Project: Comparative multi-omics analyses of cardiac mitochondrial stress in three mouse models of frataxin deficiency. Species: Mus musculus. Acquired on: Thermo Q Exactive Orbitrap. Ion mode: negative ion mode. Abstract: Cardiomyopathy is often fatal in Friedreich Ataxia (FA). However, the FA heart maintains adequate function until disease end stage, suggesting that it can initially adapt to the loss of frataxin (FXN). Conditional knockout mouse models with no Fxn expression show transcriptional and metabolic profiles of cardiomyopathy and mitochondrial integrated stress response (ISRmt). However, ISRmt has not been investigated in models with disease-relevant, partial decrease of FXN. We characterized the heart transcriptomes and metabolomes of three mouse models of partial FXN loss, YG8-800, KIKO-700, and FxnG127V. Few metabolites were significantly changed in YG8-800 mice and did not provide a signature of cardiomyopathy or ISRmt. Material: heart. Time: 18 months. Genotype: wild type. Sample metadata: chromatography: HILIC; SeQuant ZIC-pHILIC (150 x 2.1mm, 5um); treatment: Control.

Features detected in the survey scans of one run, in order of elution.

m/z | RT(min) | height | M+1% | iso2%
127.001 | 7.63 | 1.7e5 | - | -
173.045 | 7.63 | 1.2e5 | - | -
284.030 | 7.63 | 4.0e4 | - | -
382.045 | 7.63 | 3.2e4 | - | -
130.042 | 7.63 | 2.8e4 | - | -
187.072 | 7.63 | 2.7e4 | - | -
223.020 | 7.65 | 2.5e5 | - | -
288.120 | 7.65 | 5.5e4 | - | -
299.006 | 7.65 | 3.2e4 | - | -
373.078 | 7.67 | 1.0e5 | - | -
236.023 | 7.67 | 7.0e4 | - | -
367.089 | 7.67 | 5.4e4 | - | -
263.054 | 7.67 | 4.0e4 | - | -
406.084 | 7.67 | 3.6e4 | - | -
166.014 | 7.67 | 3.1e4 | - | -
227.015 | 7.67 | 2.9e4 | - | -
280.052 | 7.67 | 2.5e4 | - | -
163.061 | 7.69 | 3.3e5 | 7 | -
285.086 | 7.69 | 1.7e5 | 12 | -
302.099 | 7.69 | 1.7e5 | 14 | -
220.029 | 7.69 | 1.1e5 | - | -
287.018 | 7.69 | 8.4e4 | - | -
282.120 | 7.69 | 7.6e4 | - | -
278.055 | 7.69 | 6.9e4 | - | -
226.057 | 7.69 | 6.5e4 | - | -
355.067 | 7.69 | 5.6e4 | - | -
187.010 | 7.69 | 4.2e4 | - | -
324.081 | 7.69 | 3.4e4 | - | -
339.087 | 7.69 | 3.4e4 | - | -
307.068 | 7.69 | 3.0e4 | - | -
269.007 | 7.69 | 3.0e4 | - | -
261.041 | 7.69 | 3.0e4 | - | -
345.094 | 7.69 | 2.5e4 | - | -
94.990 | 7.71 | 1.4e5 | - | -
312.112 | 7.71 | 1.4e5 | 14 | -
371.149 | 7.71 | 9.1e4 | - | -
322.060 | 7.71 | 6.7e4 | - | -
185.043 | 7.71 | 6.4e4 | - | -
391.130 | 7.71 | 5.0e4 | - | -
209.067 | 7.71 | 4.3e4 | - | -
256.020 | 7.71 | 4.2e4 | - | -
322.009 | 7.71 | 3.0e4 | - | -
230.047 | 7.74 | 2.8e5 | 9 | -
340.071 | 7.74 | 1.3e5 | - | -
290.056 | 7.74 | 7.8e4 | - | -
372.059 | 7.74 | 5.9e4 | - | -
312.050 | 7.74 | 5.2e4 | - | -
188.036 | 7.74 | 3.8e4 | - | -
141.023 | 7.74 | 3.7e4 | - | -
100.040 | 7.74 | 3.2e4 | - | -
208.000 | 7.74 | 3.1e4 | - | -
136.991 | 7.74 | 3.1e4 | - | -
109.008 | 7.74 | 3.0e4 | - | -
165.077 | 7.74 | 2.9e4 | - | -
394.053 | 7.74 | 2.7e4 | - | -
278.032 | 7.74 | 2.7e4 | - | -
122.025 | 7.76 | 1.5e5 | - | -
233.022 | 7.76 | 8.6e4 | - | -
319.077 | 7.76 | 6.7e4 | - | -
133.052 | 7.76 | 5.7e4 | - | -
178.009 | 7.76 | 4.7e4 | - | -
454.062 | 7.76 | 3.8e4 | - | -
401.123 | 7.76 | 3.7e4 | - | -
149.990 | 7.76 | 3.2e4 | - | -
255.019 | 7.78 | 1.2e5 | - | -
206.002 | 7.78 | 4.9e4 | - | -
79.957 | 7.78 | 4.6e4 | - | -
119.031 | 7.78 | 2.9e4 | - | -
536.065 | 7.78 | 2.5e4 | - | -
370.045 | 7.80 | 5.5e4 | - | -
179.017 | 7.80 | 5.4e4 | - | -
260.021 | 7.80 | 5.1e4 | - | -
156.001 | 7.80 | 3.6e4 | - | -
201.058 | 7.80 | 3.1e4 | - | -
203.030 | 7.80 | 2.6e4 | - | -
200.000 | 7.82 | 5.8e4 | - | -
262.996 | 7.82 | 4.4e4 | - | -
150.019 | 7.84 | 4.5e4 | - | -
237.008 | 7.84 | 3.2e4 | - | -
179.014 | 7.84 | 2.7e4 | - | -
236.992 | 7.86 | 5.1e4 | - | -
292.031 | 7.86 | 4.5e4 | - | -
150.042 | 7.86 | 3.5e4 | - | -
141.012 | 7.86 | 3.4e4 | - | -
102.028 | 7.86 | 2.7e4 | - | -
83.014 | 7.86 | 2.6e4 | - | -
365.031 | 7.89 | 1.5e5 | - | -
352.089 | 7.89 | 4.5e4 | - | -
242.065 | 7.89 | 3.3e4 | - | -
172.958 | 7.91 | 2.0e5 | - | -
246.981 | 7.91 | 8.9e4 | - | -
109.008 | 7.91 | 2.6e4 | - | -
347.026 | 7.93 | 3.2e4 | - | -
114.024 | 7.93 | 2.9e4 | - | -
447.035 | 7.95 | 6.7e4 | 27 | -
210.932 | 7.95 | 3.0e4 | - | -
300.039 | 7.95 | 2.7e4 | - | -
89.001 | 7.97 | 2.8e5 | - | -
247.014 | 7.97 | 4.3e4 | - | -
187.053 | 7.97 | 4.1e4 | - | -
269.979 | 7.97 | 3.2e4 | - | -
177.957 | 7.97 | 2.9e4 | - | -
136.892 | 7.97 | 2.6e4 | - | -
192.998 | 7.99 | 7.5e4 | - | -
387.026 | 7.99 | 6.3e4 | - | -
328.984 | 7.99 | 4.9e4 | - | -
289.986 | 7.99 | 4.7e4 | - | -
255.012 | 7.99 | 3.3e4 | - | -
337.016 | 7.99 | 3.2e4 | - | -
395.042 | 7.99 | 2.9e4 | - | -
112.023 | 7.99 | 2.8e4 | - | -
263.041 | 8.01 | 1.5e5 | - | -
281.051 | 8.01 | 1.2e5 | - | -
125.001 | 8.01 | 1.0e5 | - | -
287.990 | 8.01 | 9.8e4 | - | -
345.016 | 8.01 | 6.0e4 | - | -
232.037 | 8.01 | 4.2e4 | - | -
133.031 | 8.01 | 3.5e4 | - | -
269.055 | 8.03 | 2.0e5 | - | -
300.112 | 8.03 | 1.4e5 | - | -
296.073 | 8.03 | 1.4e5 | - | -
128.072 | 8.03 | 1.4e5 | - | -
172.031 | 8.03 | 9.7e4 | - | -
313.039 | 8.03 | 8.5e4 | - | -
328.045 | 8.03 | 8.5e4 | - | -
186.036 | 8.03 | 6.4e4 | - | -
187.001 | 8.03 | 6.1e4 | - | -
343.050 | 8.03 | 4.8e4 | - | -
529.037 | 8.03 | 4.1e4 | - | -
283.041 | 8.03 | 3.4e4 | - | -
233.078 | 8.05 | 2.9e5 | - | -
146.082 | 8.05 | 1.3e5 | - | -
271.052 | 8.05 | 9.1e4 | - | -
174.002 | 8.05 | 8.8e4 | - | -
217.012 | 8.05 | 7.8e4 | - | -
323.110 | 8.05 | 6.5e4 | - | -
298.990 | 8.05 | 6.1e4 | - | -
211.009 | 8.05 | 5.4e4 | - | -
157.013 | 8.05 | 2.8e4 | - | -
293.034 | 8.07 | 2.0e5 | - | -
143.046 | 8.07 | 1.8e5 | - | -
270.975 | 8.07 | 1.7e5 | - | -
291.057 | 8.07 | 1.3e5 | - | -
280.067 | 8.07 | 1.1e5 | - | -
222.012 | 8.07 | 9.3e4 | - | -
126.998 | 8.07 | 7.7e4 | - | -
185.012 | 8.07 | 5.4e4 | - | -
125.900 | 8.07 | 3.0e4 | - | -
429.051 | 8.07 | 2.4e4 | - | -
71.014 | 8.09 | 2.3e5 | - | -
261.047 | 8.09 | 2.3e5 | 12 | -
352.105 | 8.09 | 8.6e4 | - | -
925.709 | 8.09 | 7.9e4 | - | -
217.083 | 8.09 | 5.9e4 | - | -
203.014 | 8.09 | 3.4e4 | - | -
360.071 | 8.09 | 2.7e4 | - | -
115.020 | 8.11 | 2.9e5 | - | -
231.036 | 8.11 | 2.9e5 | - | -
125.001 | 8.11 | 2.0e5 | - | -
114.024 | 8.11 | 9.0e4 | - | -
260.072 | 8.11 | 7.6e4 | - | -
228.085 | 8.11 | 2.8e4 | - | -
258.075 | 8.13 | 2.1e5 | - | -
123.902 | 8.13 | 1.0e5 | - | -
146.983 | 8.13 | 8.7e4 | - | -
320.116 | 8.13 | 2.8e4 | - | -
223.009 | 8.13 | 2.8e4 | - | -
122.025 | 8.15 | 1.9e5 | - | -
89.014 | 8.18 | 2.1e5 | - | -
89.034 | 8.18 | 2.0e5 | - | -
285.094 | 8.18 | 9.3e4 | - | -
263.094 | 8.18 | 8.7e4 | - | -
264.052 | 8.18 | 7.8e4 | - | -
89.006 | 8.18 | 6.1e4 | - | -
89.003 | 8.20 | 3.0e5 | - | -
154.015 | 8.20 | 8.0e4 | - | -
126.998 | 8.20 | 6.1e4 | - | -
140.969 | 8.20 | 6.0e4 | - | -
172.062 | 8.20 | 5.6e4 | - | -
171.139 | 8.20 | 4.4e4 | - | -
255.109 | 8.20 | 4.2e4 | - | -
255.012 | 8.20 | 3.4e4 | - | -
210.983 | 8.22 | 2.5e5 | - | -
201.054 | 8.22 | 2.3e5 | - | -
116.928 | 8.22 | 2.0e5 | - | -
194.906 | 8.22 | 1.6e5 | - | -
225.098 | 8.22 | 1.3e5 | - | -
203.051 | 8.22 | 9.7e4 | - | -
223.039 | 8.22 | 6.7e4 | - | -
194.046 | 8.22 | 5.2e4 | - | -
217.035 | 8.22 | 4.7e4 | - | -
174.030 | 8.22 | 3.8e4 | - | -
94.991 | 8.22 | 3.7e4 | - | -
136.892 | 8.22 | 3.6e4 | - | -
204.971 | 8.22 | 3.4e4 | - | -
210.932 | 8.22 | 3.3e4 | - | -
346.055 | 8.22 | 2.9e4 | - | -
144.992 | 8.22 | 2.8e4 | - | -
208.935 | 8.24 | 1.0e5 | - | -
258.083 | 8.24 | 7.2e4 | - | -
